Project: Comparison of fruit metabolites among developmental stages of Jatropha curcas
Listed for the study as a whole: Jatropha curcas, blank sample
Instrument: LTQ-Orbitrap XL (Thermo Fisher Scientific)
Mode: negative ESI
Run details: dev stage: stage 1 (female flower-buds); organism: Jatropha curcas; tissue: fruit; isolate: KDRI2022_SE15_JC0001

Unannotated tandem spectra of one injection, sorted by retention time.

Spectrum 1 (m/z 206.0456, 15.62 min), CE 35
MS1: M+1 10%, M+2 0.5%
160.1237 | 220
162.0643 | 1000

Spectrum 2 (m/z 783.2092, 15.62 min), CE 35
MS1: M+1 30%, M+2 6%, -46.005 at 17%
273.0925 | 65
412.0384 | 38
461.3011 | 32
463.1408 | 33
473.0281 | 45
480.5533 | 76
593.2293 | 46
621.1213 | 71
631.0958 | 49
685.0662 | 103
739.1893 | 119
747.2045 | 65
754.9363 | 126
764.8554 | 1000

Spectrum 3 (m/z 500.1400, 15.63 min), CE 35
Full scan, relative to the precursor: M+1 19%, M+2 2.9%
160.1421 | 53
161.1743 | 32
206.0594 | 1000
207.0924 | 944
208.0734 | 426
337.1144 | 66
338.1512 | 33
367.1744 | 88
367.8192 | 568
368.8566 | 885
369.9087 | 564
371.3477 | 116
380.4040 | 31
456.1974 | 31
459.9939 | 75
469.2415 | 75
482.1685 | 102

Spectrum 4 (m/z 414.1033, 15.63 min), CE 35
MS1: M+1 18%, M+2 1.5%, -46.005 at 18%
206.0910 | 74
207.1016 | 94
367.9618 | 202
368.9809 | 1000
397.1746 | 31

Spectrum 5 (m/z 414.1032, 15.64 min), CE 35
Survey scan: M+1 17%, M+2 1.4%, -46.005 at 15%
206.1058 | 154
367.7611 | 1000

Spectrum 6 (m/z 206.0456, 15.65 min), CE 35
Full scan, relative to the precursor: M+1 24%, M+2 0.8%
160.1019 | 204
162.0353 | 1000

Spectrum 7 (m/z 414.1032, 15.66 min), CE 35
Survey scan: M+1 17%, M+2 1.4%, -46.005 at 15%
206.0412 | 58
207.1409 | 114
368.1531 | 341
368.9014 | 1000

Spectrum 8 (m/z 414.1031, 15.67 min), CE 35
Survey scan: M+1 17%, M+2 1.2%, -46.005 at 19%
206.0862 | 191
367.1108 | 141
367.8586 | 1000

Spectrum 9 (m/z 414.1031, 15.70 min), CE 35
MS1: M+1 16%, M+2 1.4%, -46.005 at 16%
206.0424 | 164
367.8172 | 1000

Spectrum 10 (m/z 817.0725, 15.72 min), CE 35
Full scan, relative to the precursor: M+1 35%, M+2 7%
284.9626 | 78
325.0458 | 65
461.2143 | 59
528.3182 | 135
711.0405 | 304
733.2192 | 159
735.6340 | 69
743.3206 | 108
753.7052 | 59
755.0416 | 221
763.0357 | 151
772.9468 | 220
780.8740 | 228
789.0590 | 88
797.3403 | 65
798.5192 | 1000
807.3631 | 116
808.2082 | 86

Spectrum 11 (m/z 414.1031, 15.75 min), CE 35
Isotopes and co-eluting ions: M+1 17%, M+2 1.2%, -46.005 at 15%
206.0617 | 183
367.2984 | 334
367.9550 | 1000

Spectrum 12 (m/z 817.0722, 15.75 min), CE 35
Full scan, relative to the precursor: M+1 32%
475.9344 | 60
497.2220 | 55
607.1165 | 70
619.8432 | 58
620.8953 | 56
684.3950 | 64
685.2000 | 87
708.3437 | 55
729.1765 | 146
752.1119 | 58
755.1920 | 70
766.9672 | 157
771.1974 | 87
772.9425 | 126
781.0613 | 75
785.8173 | 82
798.8224 | 1000
807.6601 | 75

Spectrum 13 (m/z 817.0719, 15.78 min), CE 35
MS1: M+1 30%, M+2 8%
317.0526 | 35
569.1736 | 43
581.2239 | 90
664.9929 | 47
674.9196 | 84
703.3323 | 62
729.1664 | 130
737.1109 | 32
755.0198 | 217
757.3026 | 43
766.7714 | 35
772.8829 | 86
788.8854 | 177
798.7791 | 1000
799.9277 | 67

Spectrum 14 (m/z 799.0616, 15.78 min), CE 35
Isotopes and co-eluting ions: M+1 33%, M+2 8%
273.1498 | 88
299.0215 | 54
301.0443 | 1000
317.0612 | 56
461.0587 | 41
478.9866 | 202
497.0455 | 31
762.9805 | 140
770.9619 | 39
780.9384 | 406

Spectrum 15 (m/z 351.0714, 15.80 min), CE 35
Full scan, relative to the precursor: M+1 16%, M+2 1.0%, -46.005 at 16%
138.1600 | 33
153.0135 | 1000
304.1920 | 123
304.8009 | 480

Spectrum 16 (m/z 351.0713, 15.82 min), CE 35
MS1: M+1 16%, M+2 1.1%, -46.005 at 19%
153.0109 | 1000
303.2444 | 54
303.9404 | 87
304.7336 | 567

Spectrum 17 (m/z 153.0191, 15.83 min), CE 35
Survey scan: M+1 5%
65.0790 | 96
67.0846 | 44
83.0410 | 297
106.9460 | 959
108.9977 | 979
110.9631 | 41
124.9693 | 1000

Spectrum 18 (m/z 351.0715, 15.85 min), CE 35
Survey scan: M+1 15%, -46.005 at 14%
153.0326 | 1000
304.1917 | 108
304.8437 | 436

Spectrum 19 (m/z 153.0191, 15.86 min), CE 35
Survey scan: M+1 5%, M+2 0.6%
65.0709 | 73
83.0510 | 323
107.0822 | 1000
109.0013 | 966
125.0048 | 895

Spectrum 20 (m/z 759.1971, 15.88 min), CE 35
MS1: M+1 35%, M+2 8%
419.2645 | 47
549.0501 | 525
579.0546 | 867
591.1754 | 54
609.1932 | 526
621.0298 | 246
633.1317 | 30
639.0327 | 1000
651.0703 | 354
669.0223 | 897
681.0249 | 139
698.9971 | 142
723.1122 | 104
740.9995 | 371

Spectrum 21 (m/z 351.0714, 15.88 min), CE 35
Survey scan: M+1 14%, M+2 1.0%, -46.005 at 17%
152.9798 | 1000
189.1783 | 49
303.9996 | 164
304.7533 | 441
307.1314 | 46

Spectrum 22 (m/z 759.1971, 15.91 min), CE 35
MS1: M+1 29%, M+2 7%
269.2242 | 34
339.1870 | 32
419.2295 | 41
549.1677 | 524
579.0911 | 854
591.0869 | 46
609.0349 | 494
621.1411 | 242
639.0333 | 1000
651.1708 | 334
663.0650 | 37
668.4960 | 78
669.1090 | 812
680.9948 | 168
699.0552 | 152
723.1412 | 84
741.0644 | 401

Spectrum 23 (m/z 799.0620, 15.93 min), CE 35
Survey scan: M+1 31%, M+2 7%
247.0888 | 30
273.0414 | 108
299.0056 | 46
300.1523 | 30
301.0352 | 1000
317.0459 | 57
479.0686 | 197
496.9628 | 40
754.9395 | 31
762.9031 | 120
770.8977 | 42
780.8252 | 356

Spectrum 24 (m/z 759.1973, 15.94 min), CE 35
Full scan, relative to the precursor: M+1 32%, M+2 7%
269.1331 | 39
339.1094 | 40
419.1626 | 53
548.5709 | 42
549.1736 | 505
579.0479 | 890
591.1011 | 51
609.0710 | 549
621.1287 | 267
638.9953 | 1000
651.1588 | 368
668.9818 | 869
681.1507 | 193
699.0037 | 127
723.1223 | 94
741.0397 | 400

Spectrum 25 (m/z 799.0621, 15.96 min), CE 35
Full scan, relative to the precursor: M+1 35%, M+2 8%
247.0744 | 31
273.0984 | 99
299.0066 | 56
301.0092 | 1000
317.0337 | 53
453.1130 | 37
461.0329 | 35
479.0416 | 191
755.0030 | 31
762.9341 | 110
770.9857 | 39
780.8222 | 389

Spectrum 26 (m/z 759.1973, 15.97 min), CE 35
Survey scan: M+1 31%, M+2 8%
269.1886 | 32
329.0887 | 32
419.1636 | 45
549.1085 | 516
579.0914 | 863
591.2036 | 45
609.0576 | 490
621.1901 | 232
639.0224 | 1000
651.1445 | 354
668.9767 | 887
681.0765 | 157
699.0452 | 134
723.1504 | 79
741.0627 | 367

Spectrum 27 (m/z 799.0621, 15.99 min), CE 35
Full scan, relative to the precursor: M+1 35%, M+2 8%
247.0707 | 31
273.0834 | 90
299.0417 | 55
300.9807 | 1000
316.9853 | 70
453.0030 | 32
461.0530 | 31
479.0584 | 218
497.0510 | 35
762.9789 | 89
770.9108 | 45
780.9045 | 404

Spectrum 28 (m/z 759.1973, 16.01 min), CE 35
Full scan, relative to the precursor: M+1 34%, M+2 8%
269.1104 | 37
419.1628 | 45
549.1456 | 525
579.0646 | 865
591.1879 | 36
609.1577 | 452
621.1419 | 279
639.1105 | 1000
651.1323 | 338
663.0502 | 33
669.0370 | 849
680.9965 | 186
699.1557 | 110
723.1247 | 100
741.0482 | 360

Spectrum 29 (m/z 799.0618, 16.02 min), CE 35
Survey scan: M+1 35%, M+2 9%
247.1060 | 40
273.0132 | 96
298.9733 | 53
300.9974 | 1000
317.0154 | 47
479.0867 | 192
496.9052 | 32
762.9190 | 105
780.8715 | 357

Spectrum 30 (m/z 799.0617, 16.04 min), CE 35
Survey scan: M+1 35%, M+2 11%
273.0639 | 91
299.0154 | 53
300.9779 | 1000
316.9729 | 58
453.1539 | 32
461.1354 | 34
479.0715 | 199
496.9758 | 31
754.9113 | 36
763.0528 | 88
780.9643 | 341

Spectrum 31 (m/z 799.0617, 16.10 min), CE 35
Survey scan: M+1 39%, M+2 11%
273.0620 | 102
299.0836 | 51
300.9868 | 1000
316.9156 | 51
479.0792 | 186
755.0081 | 35
763.0148 | 81
770.9962 | 34
781.0214 | 324

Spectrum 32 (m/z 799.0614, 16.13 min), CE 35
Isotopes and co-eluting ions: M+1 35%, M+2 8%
247.1265 | 44
273.0491 | 111
299.1154 | 56
301.1251 | 1000
317.0868 | 45
461.0768 | 31
479.0970 | 204
762.8914 | 94
770.9325 | 45
780.9145 | 313

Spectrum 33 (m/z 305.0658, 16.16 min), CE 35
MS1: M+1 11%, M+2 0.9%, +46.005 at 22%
125.1122 | 250
137.1219 | 210
139.0438 | 97
161.1201 | 71
164.1678 | 62
165.0557 | 304
167.0966 | 96
177.1718 | 69
179.0560 | 1000
204.1753 | 58
207.0815 | 136
219.1226 | 721
221.0529 | 770
243.0417 | 57
247.1223 | 110
261.0251 | 418
263.0980 | 68
287.0869 | 109

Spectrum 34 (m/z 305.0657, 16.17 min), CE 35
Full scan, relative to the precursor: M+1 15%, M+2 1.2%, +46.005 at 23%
125.0632 | 283
137.1164 | 197
139.1226 | 76
161.1468 | 58
164.1306 | 60
165.0593 | 282
167.0774 | 101
177.0487 | 63
179.0596 | 1000
203.1249 | 51
207.0334 | 105
219.1428 | 782
221.0121 | 785
243.2078 | 60
247.0444 | 125
261.1638 | 392
263.0543 | 54
287.1161 | 97

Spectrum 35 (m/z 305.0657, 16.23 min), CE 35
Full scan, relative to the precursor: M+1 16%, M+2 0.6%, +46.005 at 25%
125.1285 | 299
137.0598 | 214
139.1445 | 97
161.1113 | 83
163.9101 | 58
165.0545 | 323
167.0761 | 122
177.1327 | 69
179.0683 | 1000
207.1737 | 55
219.0387 | 776
221.0834 | 835
233.0487 | 44
243.0477 | 62
247.1015 | 120
261.0762 | 452
263.0328 | 64
287.1152 | 125

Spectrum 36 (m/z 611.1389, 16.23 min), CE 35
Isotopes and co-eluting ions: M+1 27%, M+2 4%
305.1166 | 1000

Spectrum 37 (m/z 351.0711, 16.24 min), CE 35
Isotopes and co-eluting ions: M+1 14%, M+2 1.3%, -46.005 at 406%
124.8541 | 96
171.1378 | 57
189.1772 | 693
195.0691 | 30
207.2332 | 47
208.8849 | 63
210.2023 | 133
231.1316 | 184
248.9854 | 35
289.0825 | 121
305.1593 | 1000
307.1077 | 296
332.2941 | 31
333.2468 | 105

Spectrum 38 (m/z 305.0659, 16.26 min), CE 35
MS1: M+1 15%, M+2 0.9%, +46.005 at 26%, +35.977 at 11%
125.0448 | 264
137.0129 | 239
139.0714 | 91
161.0574 | 60
164.0915 | 70
165.0402 | 294
167.1361 | 108
177.0522 | 79
179.0257 | 1000
204.0712 | 51
207.1471 | 92
219.1009 | 703
221.0655 | 815
243.0241 | 73
247.0271 | 121
261.1548 | 399
263.1137 | 53
287.1049 | 97

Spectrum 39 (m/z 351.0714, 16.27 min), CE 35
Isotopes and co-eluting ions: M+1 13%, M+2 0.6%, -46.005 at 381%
143.0021 | 48
152.9299 | 65
189.1009 | 496
206.9100 | 35
209.1652 | 193
210.0862 | 44
231.0585 | 132
263.9307 | 60
289.0977 | 136
292.9185 | 106
305.0218 | 1000
306.9699 | 208
329.7397 | 32
333.0313 | 203

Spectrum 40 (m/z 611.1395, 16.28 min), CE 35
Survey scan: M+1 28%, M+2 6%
305.0344 | 1000

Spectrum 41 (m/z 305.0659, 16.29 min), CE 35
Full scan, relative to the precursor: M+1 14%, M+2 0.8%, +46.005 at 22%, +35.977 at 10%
125.0675 | 284
137.0368 | 207
139.1717 | 75
161.0555 | 88
163.9965 | 63
165.0384 | 317
167.1813 | 107
177.1559 | 66
178.9941 | 1000
207.0659 | 162
208.1648 | 58
219.1678 | 778
221.0427 | 836
243.1803 | 65
247.0784 | 119
261.0320 | 440
263.0818 | 74
287.0309 | 85

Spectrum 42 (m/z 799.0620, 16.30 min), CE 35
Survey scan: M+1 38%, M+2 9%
246.9813 | 39
273.1001 | 106
299.0950 | 50
301.0077 | 1000
316.9985 | 56
479.0751 | 191
754.9896 | 38
762.9141 | 89
780.8456 | 353

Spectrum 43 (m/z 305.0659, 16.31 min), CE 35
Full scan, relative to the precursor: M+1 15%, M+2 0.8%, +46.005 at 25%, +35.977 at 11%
125.1124 | 289
137.1213 | 231
139.1037 | 104
161.1190 | 86
164.1254 | 75
165.0908 | 291
167.1060 | 111
177.0540 | 73
179.0760 | 1000
207.0487 | 270
208.0824 | 82
219.0847 | 713
221.0406 | 840
243.1785 | 73
247.1343 | 132
261.0899 | 387
263.0581 | 50
287.0670 | 109

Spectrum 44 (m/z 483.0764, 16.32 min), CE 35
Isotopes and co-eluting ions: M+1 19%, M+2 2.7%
331.0647 | 1000
423.0978 | 56

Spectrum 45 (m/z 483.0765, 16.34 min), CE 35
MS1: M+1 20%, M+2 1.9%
331.0317 | 1000
423.0716 | 76

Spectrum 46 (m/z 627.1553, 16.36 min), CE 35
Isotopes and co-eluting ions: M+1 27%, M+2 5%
345.1237 | 50
464.9880 | 47
507.0607 | 1000
537.0650 | 208
609.0373 | 70

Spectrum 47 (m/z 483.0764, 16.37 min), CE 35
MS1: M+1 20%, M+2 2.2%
331.0558 | 1000
423.0278 | 83

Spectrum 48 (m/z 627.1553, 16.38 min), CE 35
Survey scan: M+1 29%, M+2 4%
345.1312 | 46
465.0635 | 40
507.0364 | 1000
537.1175 | 214
609.1473 | 61

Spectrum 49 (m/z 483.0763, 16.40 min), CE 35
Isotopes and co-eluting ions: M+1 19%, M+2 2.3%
331.0633 | 1000
423.0357 | 70

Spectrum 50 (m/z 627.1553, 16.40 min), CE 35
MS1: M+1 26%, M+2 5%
345.1102 | 46
465.1183 | 35
507.0649 | 1000
537.0076 | 195
609.0995 | 71

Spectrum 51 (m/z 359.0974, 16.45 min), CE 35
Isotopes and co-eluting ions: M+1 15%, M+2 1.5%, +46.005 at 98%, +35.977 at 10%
182.0968 | 38
197.0745 | 1000

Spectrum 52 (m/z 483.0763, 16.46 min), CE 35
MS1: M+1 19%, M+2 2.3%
271.1574 | 37
331.0197 | 1000
423.0389 | 56

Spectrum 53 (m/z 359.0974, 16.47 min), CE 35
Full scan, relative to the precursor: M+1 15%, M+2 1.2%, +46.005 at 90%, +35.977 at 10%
182.0453 | 35
197.0314 | 1000

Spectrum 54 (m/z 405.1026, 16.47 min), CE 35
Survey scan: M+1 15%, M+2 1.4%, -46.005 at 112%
185.1876 | 43
206.9894 | 50
225.2296 | 49
359.1509 | 1000
361.2062 | 102
383.1424 | 34
387.1133 | 51

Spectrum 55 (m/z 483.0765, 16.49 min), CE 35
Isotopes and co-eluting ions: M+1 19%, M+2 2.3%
193.1363 | 33
271.1176 | 53
331.1342 | 1000
423.0950 | 66

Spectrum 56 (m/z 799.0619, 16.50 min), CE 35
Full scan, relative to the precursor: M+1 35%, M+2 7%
247.1345 | 41
273.0060 | 123
299.0749 | 56
301.0183 | 1000
316.9951 | 65
479.0302 | 206
754.9803 | 42
762.8420 | 78
780.7830 | 262

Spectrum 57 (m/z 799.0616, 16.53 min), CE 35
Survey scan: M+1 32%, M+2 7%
247.1740 | 41
273.0618 | 106
299.0125 | 50
301.0710 | 1000
316.9380 | 52
453.0359 | 31
479.0766 | 186
762.9661 | 73
780.8482 | 268

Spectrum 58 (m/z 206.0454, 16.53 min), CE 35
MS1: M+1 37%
160.0858 | 206
162.0358 | 1000

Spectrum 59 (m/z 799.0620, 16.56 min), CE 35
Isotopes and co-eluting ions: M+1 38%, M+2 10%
247.0379 | 33
273.0862 | 87
299.0295 | 47
301.0042 | 1000
317.1058 | 47
479.0028 | 181
755.0556 | 34
762.9832 | 48
780.8779 | 270

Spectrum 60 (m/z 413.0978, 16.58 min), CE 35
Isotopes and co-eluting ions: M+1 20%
160.1041 | 44
162.1643 | 50
206.0571 | 1000

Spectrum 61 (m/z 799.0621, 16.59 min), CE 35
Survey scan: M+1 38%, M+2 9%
273.0974 | 103
298.9983 | 49
300.9821 | 1000
316.9610 | 64
479.0912 | 196
755.1257 | 39
762.9910 | 77
780.8588 | 270

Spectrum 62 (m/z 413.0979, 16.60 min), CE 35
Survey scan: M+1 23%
160.2531 | 50
162.0844 | 50
206.0313 | 1000

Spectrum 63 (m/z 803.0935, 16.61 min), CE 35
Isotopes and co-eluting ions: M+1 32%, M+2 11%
275.0681 | 73
483.0787 | 253
758.9500 | 1000

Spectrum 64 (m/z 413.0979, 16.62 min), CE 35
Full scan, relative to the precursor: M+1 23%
160.0625 | 35
162.1397 | 44
163.1695 | 46
206.0554 | 1000
207.1244 | 971

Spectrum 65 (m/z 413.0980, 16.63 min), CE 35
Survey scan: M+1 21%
160.1094 | 53
162.1399 | 50
206.0183 | 1000

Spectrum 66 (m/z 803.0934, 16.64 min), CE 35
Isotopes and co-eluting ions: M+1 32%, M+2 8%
275.1142 | 76
483.0787 | 264
758.9498 | 1000

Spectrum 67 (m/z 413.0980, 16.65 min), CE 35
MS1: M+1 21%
159.9983 | 52
162.1083 | 45
163.1466 | 34
206.0667 | 1000
207.0226 | 893

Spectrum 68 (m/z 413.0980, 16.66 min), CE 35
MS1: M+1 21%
160.1327 | 51
162.1150 | 46
206.0092 | 1000

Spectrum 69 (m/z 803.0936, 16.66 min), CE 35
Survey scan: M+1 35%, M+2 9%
275.0558 | 71
483.0932 | 259
758.9133 | 1000

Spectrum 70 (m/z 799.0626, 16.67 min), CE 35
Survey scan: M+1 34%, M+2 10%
247.0742 | 40
273.0701 | 105
299.0844 | 52
300.9595 | 1000
317.0414 | 54
479.0415 | 185
762.9479 | 64
780.8557 | 204

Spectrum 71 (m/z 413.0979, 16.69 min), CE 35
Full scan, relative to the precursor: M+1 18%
160.1072 | 38
162.1422 | 50
206.0521 | 1000
367.0446 | 63

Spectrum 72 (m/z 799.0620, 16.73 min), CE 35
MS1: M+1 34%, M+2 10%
247.0836 | 38
273.1317 | 107
299.0351 | 44
301.0309 | 1000
317.0392 | 47
453.0083 | 40
479.0654 | 198
754.9962 | 34
762.9832 | 58
780.8231 | 231

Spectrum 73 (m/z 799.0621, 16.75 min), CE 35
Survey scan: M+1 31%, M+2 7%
247.1582 | 31
272.9564 | 106
299.0618 | 49
300.9796 | 1000
316.9983 | 48
478.9770 | 185
762.9699 | 52
780.8835 | 244

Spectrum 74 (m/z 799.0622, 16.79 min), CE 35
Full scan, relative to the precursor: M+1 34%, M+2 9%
273.1183 | 103
299.0529 | 52
301.0109 | 1000
317.0331 | 51
478.9521 | 182
763.0020 | 57
780.8933 | 214
